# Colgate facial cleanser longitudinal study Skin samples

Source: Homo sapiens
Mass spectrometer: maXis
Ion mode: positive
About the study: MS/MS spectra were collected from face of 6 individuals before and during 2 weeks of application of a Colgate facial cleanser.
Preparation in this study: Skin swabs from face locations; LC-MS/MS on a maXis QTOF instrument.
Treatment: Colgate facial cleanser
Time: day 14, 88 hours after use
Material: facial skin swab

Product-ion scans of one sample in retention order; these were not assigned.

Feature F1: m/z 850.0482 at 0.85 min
807.9998: 1.000
850.0500: 0.536
809.0038: 0.209
563.9721: 0.109
675.9722: 0.092
246.9225: 0.071
543.9587: 0.071
339.9449: 0.061
227.9219: 0.049
655.9623: 0.046
245.9386: 0.045
288.0046: 0.044
319.9319: 0.039
178.0612: 0.034

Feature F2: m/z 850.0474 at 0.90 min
807.9980: 1.000
850.0464: 0.454
809.0037: 0.248
675.9897: 0.157
299.9200: 0.084
451.9501: 0.083
563.9700: 0.049
227.9276: 0.048
543.9724: 0.048
471.9636: 0.047
409.9828: 0.040
209.0738: 0.038
655.9698: 0.037
248.9161: 0.036

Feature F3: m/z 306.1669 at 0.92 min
306.1629: 1.000
175.0739: 0.894
132.1052: 0.583
288.1525: 0.500
227.2001: 0.298
219.1443: 0.275
215.0885: 0.238
99.0897: 0.215
139.0482: 0.192
303.1908: 0.192
285.0747: 0.185
289.1205: 0.179
157.0600: 0.176
263.0921: 0.176

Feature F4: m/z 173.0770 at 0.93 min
173.0773: 1.000
148.9702: 0.208
151.9377: 0.138
149.9428: 0.113
150.9857: 0.092

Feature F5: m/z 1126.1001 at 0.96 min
205.0983: 1.000
188.0730: 0.801
922.0236: 0.325
206.1012: 0.183
924.0019: 0.090
923.0207: 0.070
207.1121: 0.064
319.9298: 0.051
251.0998: 0.042
654.6367: 0.037
249.0131: 0.036
601.0111: 0.036
231.0844: 0.035
175.9943: 0.035

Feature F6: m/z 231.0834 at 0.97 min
231.0849: 1.000
183.1093: 0.158
132.1043: 0.096
188.1156: 0.088
81.0734: 0.079
195.9126: 0.074
173.1452: 0.060
197.1153: 0.045
86.0914: 0.041

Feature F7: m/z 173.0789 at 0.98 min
173.0784: 1.000
112.0764: 0.167
150.0228: 0.149
156.0688: 0.105
141.9628: 0.086
151.9350: 0.061

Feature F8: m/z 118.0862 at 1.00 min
118.0875: 1.000
99.9454: 0.238

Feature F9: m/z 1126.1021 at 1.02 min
205.0984: 1.000
188.0696: 0.413
922.0153: 0.317
206.1013: 0.119
189.0776: 0.079
923.0210: 0.067
565.9634: 0.042
923.0770: 0.040
790.0027: 0.029
185.0956: 0.028
653.1961: 0.026
939.9403: 0.026
395.1084: 0.024
678.9813: 0.024

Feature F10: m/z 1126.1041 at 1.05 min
205.0980: 1.000
188.0700: 0.489
922.0143: 0.344
206.1018: 0.127
923.0114: 0.095
170.0662: 0.062
189.0798: 0.040
160.0744: 0.030
147.9964: 0.028
943.9814: 0.025
248.9125: 0.025
171.0622: 0.023
709.8840: 0.022
677.5814: 0.022

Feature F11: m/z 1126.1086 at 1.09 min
205.0972: 1.000
188.0714: 0.354
922.0021: 0.305
206.1001: 0.126
207.1041: 0.097
923.0221: 0.065
924.0363: 0.023
1001.8965: 0.022
451.9795: 0.021
656.0059: 0.021

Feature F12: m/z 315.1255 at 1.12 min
149.0604: 1.000
153.0984: 0.197
291.0852: 0.197
311.1800: 0.176
297.1532: 0.171
290.0944: 0.160
103.0395: 0.144
214.0545: 0.129
303.0853: 0.126
156.1055: 0.123
282.2421: 0.100
242.1480: 0.094
256.2677: 0.063
101.0312: 0.047

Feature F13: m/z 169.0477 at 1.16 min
169.0476: 1.000
109.0617: 0.228
151.0945: 0.176
126.0317: 0.116
153.1965: 0.052

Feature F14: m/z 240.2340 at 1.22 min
240.2326: 1.000
105.0338: 0.374
223.1233: 0.351
154.9236: 0.189
181.1602: 0.189
221.1142: 0.183
198.9062: 0.174
200.9824: 0.149
223.0930: 0.143
167.9593: 0.123
163.0780: 0.100
224.0891: 0.074

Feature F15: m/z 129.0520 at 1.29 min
129.0546: 1.000
83.0853: 0.277

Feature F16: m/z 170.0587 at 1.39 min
170.0596: 1.000
152.8517: 0.293
151.1203: 0.207
150.9488: 0.132

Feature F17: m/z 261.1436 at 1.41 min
261.1413: 1.000
132.1005: 0.270
243.1376: 0.123
244.1148: 0.092
188.0727: 0.074
133.1034: 0.071
216.1603: 0.062
95.0829: 0.047
84.0427: 0.041
219.0360: 0.041
148.0574: 0.041
155.0687: 0.040
170.0619: 0.040
226.2246: 0.036

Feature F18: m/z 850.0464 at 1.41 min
807.9977: 1.000
850.0440: 0.204
808.9898: 0.193
563.9658: 0.109
675.9980: 0.073
471.9555: 0.066
655.9834: 0.062
411.9581: 0.049
173.9911: 0.047
320.9099: 0.045
676.9943: 0.045
678.9753: 0.042
810.0187: 0.042
485.4885: 0.040

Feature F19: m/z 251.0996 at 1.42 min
251.0973: 1.000
233.1110: 0.329
245.1057: 0.319
175.0967: 0.256
191.0099: 0.251
214.9224: 0.213
207.1293: 0.203
232.9370: 0.179
95.0869: 0.159

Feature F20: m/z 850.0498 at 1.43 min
807.9984: 1.000
850.0495: 0.440
809.0040: 0.165
675.9865: 0.154
299.9283: 0.071
810.0178: 0.066
359.9449: 0.060
225.9278: 0.050
232.9261: 0.046
317.9475: 0.045
328.9536: 0.043
226.9980: 0.042
563.9658: 0.041
564.9649: 0.041

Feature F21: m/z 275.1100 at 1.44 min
275.1115: 1.000
107.0712: 0.173
92.0457: 0.158
87.0489: 0.156
202.0417: 0.149
218.9914: 0.143
257.0699: 0.140
91.0408: 0.119
185.0428: 0.102
184.0752: 0.099
257.2423: 0.097
183.0946: 0.065
190.9260: 0.039
252.1744: 0.039

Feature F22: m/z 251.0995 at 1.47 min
251.1026: 1.000
173.0721: 0.181
185.0130: 0.152
151.1154: 0.123
136.1191: 0.117
169.1183: 0.117
125.0992: 0.109

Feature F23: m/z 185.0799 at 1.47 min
185.0784: 1.000
117.9788: 0.314
160.9683: 0.302
109.0622: 0.244
127.0396: 0.229
167.1058: 0.207
181.1211: 0.162
127.0923: 0.133
162.9728: 0.085

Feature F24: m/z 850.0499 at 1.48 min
807.9969: 1.000
850.0438: 0.570
809.0074: 0.120
675.9737: 0.112
543.9631: 0.083
810.0101: 0.056
236.9559: 0.052
228.9131: 0.046
655.9725: 0.043
319.9353: 0.042
299.9215: 0.041
633.9560: 0.040
347.9854: 0.037
247.9299: 0.034

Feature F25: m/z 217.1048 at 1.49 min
217.1037: 1.000
199.1370: 0.226
165.0896: 0.153
181.1148: 0.101

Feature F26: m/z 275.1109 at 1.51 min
275.1107: 1.000
91.0440: 0.430
203.0948: 0.363
174.0635: 0.263
146.1068: 0.244
205.0955: 0.222
223.1432: 0.193
231.0833: 0.193
107.0722: 0.130
273.1176: 0.122
245.9393: 0.056

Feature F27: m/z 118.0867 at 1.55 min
118.0875: 1.000
106.0042: 0.087

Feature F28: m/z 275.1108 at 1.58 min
275.1121: 1.000
91.0390: 0.166
107.0696: 0.153
203.1102: 0.150
229.2271: 0.140
202.0010: 0.124
242.2003: 0.122
134.0693: 0.114
259.1122: 0.111

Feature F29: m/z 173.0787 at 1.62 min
173.0807: 1.000
155.9914: 0.111

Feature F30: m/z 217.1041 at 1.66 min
217.1035: 1.000
183.1088: 0.239
200.1649: 0.172
167.0379: 0.130
173.0771: 0.117
194.9988: 0.115
198.1182: 0.092

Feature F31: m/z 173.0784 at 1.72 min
173.0763: 1.000
144.9841: 0.111
85.9070: 0.109
144.9990: 0.102
155.0682: 0.102
153.9474: 0.076

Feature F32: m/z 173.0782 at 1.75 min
130.1253: 1.000
84.9522: 0.945
130.0944: 0.694
151.0208: 0.667

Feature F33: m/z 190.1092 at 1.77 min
144.1000: 1.000
190.1064: 0.845
134.9791: 0.341
172.0997: 0.310
144.9828: 0.274
167.9696: 0.226
85.1213: 0.106

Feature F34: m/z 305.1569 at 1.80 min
305.1542: 1.000
303.1858: 0.127

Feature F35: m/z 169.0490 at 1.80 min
169.0510: 1.000
113.0220: 0.373
109.0615: 0.330
151.0983: 0.302
152.1039: 0.302
151.0773: 0.274
153.0153: 0.170
152.8202: 0.071

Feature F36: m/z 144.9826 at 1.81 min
121.9669: 1.000
144.9848: 0.649
131.9584: 0.361

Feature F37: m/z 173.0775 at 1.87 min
173.0779: 1.000
155.1122: 0.143
149.9373: 0.124

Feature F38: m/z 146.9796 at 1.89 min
123.9633: 1.000
146.9798: 0.266
101.0544: 0.198
113.0958: 0.041

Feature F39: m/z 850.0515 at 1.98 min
808.0001: 1.000
850.0499: 0.250
675.9859: 0.138
809.0096: 0.138
563.9625: 0.103
810.0176: 0.055
431.9481: 0.054
543.9464: 0.049
175.9875: 0.049
212.9185: 0.046
695.9833: 0.046
319.9335: 0.045
328.9617: 0.044
655.9743: 0.043

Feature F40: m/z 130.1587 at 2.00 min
130.1564: 1.000
130.0522: 0.101

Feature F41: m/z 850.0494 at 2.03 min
807.9982: 1.000
850.0449: 0.543
675.9835: 0.262
809.0150: 0.232
451.9553: 0.089
247.9296: 0.063
655.9700: 0.062
256.9708: 0.061
366.1082: 0.061
563.9544: 0.059
461.9716: 0.058
348.9677: 0.055
677.0111: 0.054
340.9251: 0.052

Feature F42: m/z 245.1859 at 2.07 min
245.1880: 1.000
86.0970: 0.821
182.0857: 0.177
169.0453: 0.170
226.1852: 0.143
187.0929: 0.136
211.1318: 0.129
173.1561: 0.127
222.7531: 0.113
209.1512: 0.100
169.1139: 0.097
199.1167: 0.097
221.9359: 0.081
228.1242: 0.081

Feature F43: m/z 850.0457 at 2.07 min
808.0032: 1.000
850.0489: 0.751
809.0005: 0.207
810.0214: 0.123
543.9597: 0.120
675.9820: 0.117
563.9637: 0.069
247.9294: 0.057
269.9358: 0.057
212.0838: 0.053
228.9090: 0.053
237.9820: 0.053
359.9504: 0.050
583.9958: 0.048

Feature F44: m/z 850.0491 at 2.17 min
807.9972: 1.000
850.0552: 0.341
808.9969: 0.266
563.9689: 0.076
675.9946: 0.070
429.9465: 0.047
248.9205: 0.046
254.9694: 0.043
471.9648: 0.042
635.9632: 0.040
523.9716: 0.036
655.9826: 0.035
678.9948: 0.035
404.9571: 0.032

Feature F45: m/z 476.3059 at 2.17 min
476.2996: 1.000
459.2787: 0.888
460.2978: 0.287
177.1161: 0.258
143.1146: 0.187
415.2492: 0.173
154.0944: 0.158
176.9950: 0.151
371.2294: 0.144
167.0686: 0.129
251.0865: 0.129
428.1449: 0.126
89.0508: 0.122
221.1406: 0.122

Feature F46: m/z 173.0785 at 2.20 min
173.0778: 1.000
150.0113: 0.369
131.9273: 0.139

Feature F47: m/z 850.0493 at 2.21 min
808.0048: 1.000
850.0531: 0.347
809.0089: 0.145
471.9673: 0.098
675.9611: 0.091
655.9641: 0.062
810.0045: 0.056
543.9716: 0.055
563.9685: 0.055
185.0812: 0.045
299.9247: 0.045
175.9825: 0.043
766.9608: 0.041
583.9800: 0.041

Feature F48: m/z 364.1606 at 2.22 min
364.1655: 1.000
305.1502: 0.571
209.0728: 0.239
205.0964: 0.216
347.1232: 0.216
263.1197: 0.206
302.1418: 0.206
159.0996: 0.187
116.0706: 0.181
263.2031: 0.181
111.1151: 0.171
201.1435: 0.165
129.0552: 0.161
275.1052: 0.161

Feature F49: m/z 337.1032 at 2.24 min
337.0987: 1.000
335.1764: 0.183
190.0583: 0.146
313.2137: 0.135
239.0607: 0.133
291.1169: 0.131
278.1432: 0.118
284.1354: 0.116
264.0425: 0.088
294.0576: 0.077
320.1465: 0.075
286.1476: 0.060
190.9855: 0.039
191.0875: 0.034

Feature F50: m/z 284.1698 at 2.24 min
239.1484: 1.000
267.1410: 0.601
243.2250: 0.272
133.0893: 0.217
268.1483: 0.190
169.1604: 0.131
265.2518: 0.130
219.2057: 0.128
244.2361: 0.123
240.1581: 0.118
265.1385: 0.118
99.0429: 0.110
265.1757: 0.110
223.1324: 0.107

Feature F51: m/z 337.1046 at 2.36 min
337.1079: 1.000
201.1288: 0.121
276.1989: 0.113
209.1195: 0.111
261.2381: 0.107
175.0222: 0.105
261.0742: 0.095
298.6749: 0.093
321.1447: 0.093
272.1258: 0.085
335.2983: 0.078
319.2733: 0.072
129.1258: 0.066
318.1659: 0.064

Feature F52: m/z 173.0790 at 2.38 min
173.0802: 1.000
150.0141: 0.169
154.9743: 0.103
149.9462: 0.091
154.1150: 0.088
156.1008: 0.071
131.0553: 0.064
119.9549: 0.061
127.0735: 0.051

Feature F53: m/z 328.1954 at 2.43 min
328.1961: 1.000
311.1759: 0.895
133.0871: 0.584
283.1770: 0.503
285.2809: 0.409
109.0693: 0.315
197.1295: 0.311
89.0609: 0.283
209.0762: 0.266
159.0739: 0.245
177.1124: 0.238
158.9746: 0.234
198.1354: 0.224
209.1230: 0.224

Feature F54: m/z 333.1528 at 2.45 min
333.1546: 1.000
149.0589: 0.137
173.1285: 0.043
281.1809: 0.034
210.0643: 0.030
170.1218: 0.030
200.1302: 0.026
180.0869: 0.026
301.1056: 0.026
263.1058: 0.024
176.1015: 0.023
317.3073: 0.022
95.0473: 0.021
331.2067: 0.020

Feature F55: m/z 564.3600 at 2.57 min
564.3638: 1.000
547.3295: 0.620
177.1129: 0.336
548.3375: 0.257
133.0851: 0.244
265.1634: 0.118
362.2201: 0.090
549.3495: 0.086
237.1375: 0.083
89.0599: 0.074
347.2205: 0.072
159.0910: 0.069
134.0902: 0.067
207.0576: 0.064

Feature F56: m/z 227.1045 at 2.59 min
127.0746: 1.000
151.1119: 0.739
113.0224: 0.685
159.9859: 0.667
83.0485: 0.621
168.1531: 0.577
163.1444: 0.568
209.1971: 0.468
123.1138: 0.171
141.9021: 0.162
113.0681: 0.144

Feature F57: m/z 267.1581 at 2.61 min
267.1548: 1.000
249.1128: 0.396
250.1190: 0.080
213.1287: 0.078
244.2051: 0.045
195.1241: 0.044
135.1153: 0.044
129.1096: 0.043
170.0743: 0.037
231.1096: 0.036
192.0981: 0.034
231.1408: 0.034
234.0824: 0.034
190.1301: 0.033

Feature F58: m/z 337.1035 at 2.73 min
337.1075: 1.000
335.2266: 0.214
294.0565: 0.191
264.0669: 0.158
221.1322: 0.146
147.0736: 0.137
314.1583: 0.124
139.0531: 0.113
249.1171: 0.113
283.1510: 0.113
167.0756: 0.110
189.0800: 0.110
241.1483: 0.110
247.0905: 0.104

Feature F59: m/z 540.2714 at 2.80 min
540.2714: 1.000
481.2618: 0.608
482.2832: 0.054
359.2025: 0.039
329.1015: 0.038
359.1715: 0.036
137.0608: 0.035
480.4995: 0.034
199.0717: 0.030
358.2099: 0.028
215.1418: 0.027
209.0763: 0.026
283.1360: 0.026
237.1265: 0.025

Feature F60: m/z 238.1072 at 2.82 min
192.1036: 1.000
238.1101: 0.562
166.0872: 0.241
120.0837: 0.198
220.0990: 0.148
193.1077: 0.082
109.0670: 0.035
203.0292: 0.030
216.0655: 0.027
119.8422: 0.025
167.0876: 0.023
219.0970: 0.023

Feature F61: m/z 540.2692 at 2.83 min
540.2722: 1.000
181.0462: 0.502
331.1465: 0.416
447.1182: 0.395
344.0343: 0.285
150.9713: 0.277
481.2585: 0.263
343.1038: 0.260
538.2391: 0.245
139.0476: 0.242
219.0972: 0.242
395.4739: 0.235
482.2761: 0.228
327.0686: 0.224

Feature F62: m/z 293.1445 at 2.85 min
293.1427: 1.000
207.0595: 0.593
233.0681: 0.419
222.1451: 0.305
277.0998: 0.281
251.0848: 0.279
218.1068: 0.275
217.1073: 0.243
95.0480: 0.237
133.0869: 0.237
175.0787: 0.228
99.0800: 0.213
271.1301: 0.213
257.1628: 0.207

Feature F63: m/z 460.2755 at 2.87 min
460.2734: 1.000
443.2502: 0.388
415.2500: 0.192
249.1362: 0.187
181.0505: 0.112
416.2499: 0.109
133.0866: 0.083
221.1368: 0.079
134.0931: 0.072
327.1966: 0.068
177.1199: 0.062
95.0872: 0.060
171.0962: 0.058
267.1328: 0.057

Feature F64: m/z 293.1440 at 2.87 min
293.1466: 1.000
189.0442: 0.352
157.1302: 0.318
133.0868: 0.286
233.0758: 0.271
275.2642: 0.239
271.1286: 0.233
291.1198: 0.226
274.1789: 0.214
259.0549: 0.176
259.0834: 0.167
165.0906: 0.160
250.1214: 0.145
283.1766: 0.145

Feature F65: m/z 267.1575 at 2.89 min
267.1558: 1.000
249.1117: 0.910
250.1131: 0.241
231.1013: 0.062
159.0441: 0.050
203.0728: 0.050
129.0663: 0.046
99.0402: 0.044
204.0772: 0.042
171.0805: 0.041
163.1181: 0.040
250.1456: 0.036
188.0061: 0.035
219.1062: 0.034

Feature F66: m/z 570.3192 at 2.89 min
570.3193: 1.000
219.1018: 0.369
317.1511: 0.285
267.1538: 0.261
249.1104: 0.215
181.0450: 0.203
376.1850: 0.177
511.2663: 0.177
283.1288: 0.165
314.1136: 0.160
553.7985: 0.160
199.0196: 0.158
353.1828: 0.158
404.1442: 0.156

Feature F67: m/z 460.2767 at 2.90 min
460.2805: 1.000
133.0847: 0.731
445.2357: 0.448
134.0954: 0.410
191.1097: 0.354
285.1095: 0.340
443.2351: 0.332
259.0839: 0.310
86.0931: 0.306
458.3117: 0.299
419.2247: 0.276
113.0554: 0.269
408.2718: 0.261
398.2536: 0.258

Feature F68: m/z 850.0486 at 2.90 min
807.9943: 1.000
850.0403: 0.469
808.9862: 0.147
563.9558: 0.118
675.9867: 0.087
543.9651: 0.074
226.9994: 0.059
696.0077: 0.053
250.1251: 0.052
227.0907: 0.050
635.9686: 0.050
312.1884: 0.049
327.9975: 0.049
451.9544: 0.047

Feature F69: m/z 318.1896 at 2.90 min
89.0621: 1.000
301.1539: 0.460
283.1704: 0.423
159.0980: 0.418
123.0794: 0.399
221.1455: 0.380
134.0956: 0.375
133.0894: 0.371
239.1449: 0.366
136.1248: 0.333
199.0208: 0.301
249.1127: 0.286
177.0944: 0.282
181.0541: 0.277

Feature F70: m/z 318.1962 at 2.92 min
177.1126: 1.000
133.0863: 0.783
261.0397: 0.559
155.0738: 0.453
99.0473: 0.435
281.1738: 0.397
89.0628: 0.391
159.1137: 0.366
199.1321: 0.354
283.1686: 0.348
181.0500: 0.342
185.0216: 0.335
244.1331: 0.323
300.2249: 0.323

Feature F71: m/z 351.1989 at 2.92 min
335.0949: 1.000
279.1701: 0.963
191.1189: 0.926
133.0881: 0.889
89.0584: 0.864
347.1880: 0.864
336.0838: 0.790
207.0670: 0.778
131.0689: 0.753
243.1465: 0.704
300.0851: 0.691
229.0795: 0.679
327.1793: 0.679
285.1055: 0.642

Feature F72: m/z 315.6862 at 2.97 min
149.0592: 1.000
133.0882: 0.277
90.9488: 0.215
257.0055: 0.202
240.1713: 0.192
290.1450: 0.173
252.0775: 0.165
191.0054: 0.160
181.0781: 0.157
296.1731: 0.152
314.0196: 0.149
181.0476: 0.144
298.2041: 0.144
169.0570: 0.136

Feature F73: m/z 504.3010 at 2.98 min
487.2700: 1.000
459.2730: 0.507
283.1811: 0.446
483.1917: 0.398
267.1556: 0.389
335.0927: 0.370
381.2093: 0.365
89.0634: 0.356
143.0876: 0.346
237.1407: 0.313
298.0907: 0.299
133.0863: 0.266
211.1630: 0.256
328.1970: 0.256

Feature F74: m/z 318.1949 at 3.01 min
133.0862: 1.000
89.0601: 0.407
177.1122: 0.403
178.1125: 0.083
309.1939: 0.081
227.1687: 0.070
227.1377: 0.067
223.1470: 0.065
239.1512: 0.064
151.0951: 0.059
283.1651: 0.059
167.0765: 0.054
179.1183: 0.053
131.0676: 0.053

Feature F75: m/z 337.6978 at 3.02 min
133.0844: 1.000
89.0599: 0.585
177.1118: 0.427
251.0813: 0.287
329.1810: 0.248
283.1716: 0.227
277.0990: 0.218
90.0603: 0.207
188.1114: 0.166
322.1970: 0.151
216.1436: 0.140
285.1577: 0.136
259.0923: 0.134
305.1554: 0.129

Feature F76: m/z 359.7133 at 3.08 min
133.0863: 1.000
177.1102: 0.531
89.0602: 0.517
351.7054: 0.141
178.1148: 0.136
227.1713: 0.130
167.0704: 0.124
189.0425: 0.121
327.1934: 0.118
221.1347: 0.102
233.0657: 0.096
173.0804: 0.091
134.0895: 0.090
341.2046: 0.088

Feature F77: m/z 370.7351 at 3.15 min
177.1111: 1.000
199.1254: 0.339
133.0811: 0.283
89.0583: 0.273
175.0955: 0.263
134.0877: 0.230
166.0833: 0.181
327.2017: 0.179
309.1977: 0.173
147.0700: 0.166
217.1103: 0.164
249.1504: 0.152
265.1638: 0.135
103.0396: 0.133

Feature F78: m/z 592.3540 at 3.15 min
592.3506: 1.000
337.1092: 0.386
133.0902: 0.375
575.3182: 0.318
155.0841: 0.315
233.0812: 0.288
209.1317: 0.273
178.0362: 0.262
567.3724: 0.259
159.0793: 0.251
205.1030: 0.232
442.1398: 0.229
576.3420: 0.225
205.1185: 0.221

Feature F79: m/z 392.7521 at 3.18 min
133.0880: 1.000
89.0605: 0.420
279.1790: 0.232
177.1124: 0.220
221.1452: 0.164
90.0624: 0.141
327.2070: 0.119
283.1742: 0.114
166.0924: 0.104
83.0904: 0.099
261.1716: 0.098
247.1673: 0.094
384.2274: 0.094
391.1461: 0.087

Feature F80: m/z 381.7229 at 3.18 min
133.0878: 1.000
177.1109: 0.463
89.0612: 0.314
97.0267: 0.194
233.1105: 0.192
168.1133: 0.189
206.1115: 0.180
184.0806: 0.163
298.1653: 0.163
104.0468: 0.158
225.1597: 0.151
271.1291: 0.140
363.1643: 0.134
104.0806: 0.129

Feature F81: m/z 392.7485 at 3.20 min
133.0866: 1.000
177.1105: 0.490
89.0596: 0.350
221.1389: 0.217
261.1509: 0.174
283.1722: 0.147
103.0366: 0.140
178.0567: 0.135
178.1219: 0.133
165.0560: 0.127
159.0787: 0.118
167.0715: 0.116
279.1676: 0.115
233.1500: 0.101

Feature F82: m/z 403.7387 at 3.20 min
133.0847: 1.000
177.1129: 0.531
117.0917: 0.234
367.2125: 0.196
221.1374: 0.189
175.0777: 0.163
89.0620: 0.161
131.0697: 0.152
167.1060: 0.151
395.2183: 0.135
261.1296: 0.130
264.9804: 0.128
232.1343: 0.125
254.1432: 0.125

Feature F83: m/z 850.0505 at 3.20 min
808.0002: 1.000
850.0402: 0.423
808.9977: 0.109
808.0781: 0.097
319.9286: 0.085
675.9641: 0.084
431.9510: 0.081
696.0068: 0.075
359.9441: 0.069
563.9487: 0.064
847.4511: 0.062
198.1100: 0.062
228.9096: 0.060
450.9522: 0.056

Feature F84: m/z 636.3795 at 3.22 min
636.3792: 1.000
617.3467: 0.260
289.1250: 0.258
333.2807: 0.245
183.1125: 0.233
218.2175: 0.215
102.0630: 0.212
299.1501: 0.212
313.1594: 0.209
141.0959: 0.200
209.1176: 0.194
248.1730: 0.194
81.0316: 0.191
431.1659: 0.185

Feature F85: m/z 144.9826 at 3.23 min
144.9797: 1.000
121.9645: 0.957
131.9600: 0.279
122.0200: 0.109
122.9585: 0.091
123.0223: 0.042

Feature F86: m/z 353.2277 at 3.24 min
353.2300: 1.000
335.2198: 0.119
351.2197: 0.073
217.1649: 0.061
337.1253: 0.053
257.0363: 0.052
333.1889: 0.049
351.1943: 0.049
133.0877: 0.049
310.1731: 0.044
222.0603: 0.042
245.1312: 0.040
311.2287: 0.038
189.0930: 0.036

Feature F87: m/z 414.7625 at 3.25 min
133.0888: 1.000
177.1122: 0.876
89.0603: 0.333
221.1346: 0.199
175.0885: 0.184
239.1458: 0.178
103.0741: 0.155
353.2159: 0.151
413.2579: 0.149
167.0657: 0.131
171.1114: 0.127
199.1258: 0.123
195.1302: 0.119
283.1706: 0.115

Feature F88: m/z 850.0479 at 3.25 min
807.9954: 1.000
850.0446: 0.462
809.0081: 0.367
847.4505: 0.213
675.9808: 0.207
248.9155: 0.131
701.4043: 0.112
848.4474: 0.104
233.1583: 0.098
563.3967: 0.096
185.1288: 0.094
543.9655: 0.091
169.1042: 0.081
121.0632: 0.076

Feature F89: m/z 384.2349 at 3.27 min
384.2336: 1.000
309.1961: 0.254
347.1508: 0.192
201.1139: 0.179
234.1565: 0.166
327.2312: 0.150
269.0733: 0.148
129.0525: 0.145
283.0869: 0.137
336.1010: 0.132
173.0868: 0.122
365.1989: 0.117
311.1658: 0.111
282.0898: 0.106

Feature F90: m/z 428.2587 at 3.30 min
133.0853: 1.000
89.0575: 0.522
177.1138: 0.499
134.0872: 0.272
221.1278: 0.264
309.1850: 0.264
279.1266: 0.243
101.0630: 0.205
403.1397: 0.205
267.1604: 0.195
209.1467: 0.192
245.0942: 0.189
280.1112: 0.187
90.0597: 0.184

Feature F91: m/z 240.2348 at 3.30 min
240.2314: 1.000
156.0743: 0.232
95.0860: 0.216
85.1003: 0.195
194.1209: 0.187
201.1875: 0.152
223.2011: 0.144
81.0661: 0.141
123.1181: 0.131
200.2045: 0.125
223.1163: 0.107
111.0799: 0.099
195.1214: 0.096
